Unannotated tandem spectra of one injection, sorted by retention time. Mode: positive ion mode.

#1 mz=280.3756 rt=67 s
mass         Rel. Int.
153.0411     1057
180.0137     9999
180.9925     872
182.0145     1076

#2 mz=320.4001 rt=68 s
mass         Rel. Int.
161.9498     1406
272.0146     608
290.0842     9999
290.9949     1076

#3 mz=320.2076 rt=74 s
mass         Rel. Int.
137.1703     460
161.9261     2185
181.0015     537
189.9921     671
272.0846     1907
287.0057     404
287.8661     597
290.0587     9999
291.0803     1446
303.3247     622

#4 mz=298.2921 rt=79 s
mass         Rel. Int.
180.0284     5678
181.0448     743
182.0690     598
279.3143     1022
280.0391     9999
280.9793     773

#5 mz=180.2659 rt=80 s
mass         Rel. Int.
119.9802     8725
137.0526     2079
147.9564     6010
148.9550     7460
150.1157     6010
151.0530     2717
151.9898     2961
152.9235     5366
158.9088     8202
161.0543     9999

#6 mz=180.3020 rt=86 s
mass         Rel. Int.
103.0528     3515
125.1115     724
139.0839     3283
152.9784     9999
153.1539     4587
158.9887     2881
161.9906     6699

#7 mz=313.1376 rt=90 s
mass         Rel. Int.
149.1049     2226
159.0447     3169
199.9837     3662
233.8655     2149
255.9537     9999
257.2049     2285
293.2147     3564
294.0789     2617
297.0897     2661
301.8994     2169

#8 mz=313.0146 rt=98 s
mass         Rel. Int.
137.1626     2112
146.9730     2386
156.0171     3579
177.0609     2082
199.9738     7939
253.0807     2588
256.0601     9999
257.1212     2629
296.1836     2925
297.0173     2276

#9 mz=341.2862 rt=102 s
mass         Rel. Int.
135.0415     1841
265.2366     1232
277.1243     1775
278.8968     2309
295.0959     3693
304.2129     1307
310.0342     1954
322.1446     9999
323.1565     2029
324.0030     2361

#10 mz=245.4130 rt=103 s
mass         Rel. Int.
120.0770     9999
142.9905     1341
147.0648     819
149.0581     936
186.0628     2099
189.1467     779
216.0218     597
217.0091     2834
226.0489     1924
227.1480     730

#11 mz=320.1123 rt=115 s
mass         Rel. Int.
161.9679     1763
165.0526     485
190.0085     1272
272.0485     893
290.0505     9999
291.1114     1116
297.6899     670
300.9876     1190
302.0865     929

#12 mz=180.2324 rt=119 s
mass         Rel. Int.
121.0668     9999
138.1050     3488
148.1804     1127
153.0756     1136
159.9283     702
160.8968     1142

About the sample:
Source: Fungi
Instrument: amaZon X
Preparation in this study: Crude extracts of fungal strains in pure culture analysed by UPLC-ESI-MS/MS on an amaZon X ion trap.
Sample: setting: root endosphere isolate; method: UPLC-ESI-MS/MS, amaZon X; material: crude extract of pure fungal culture
Dataset: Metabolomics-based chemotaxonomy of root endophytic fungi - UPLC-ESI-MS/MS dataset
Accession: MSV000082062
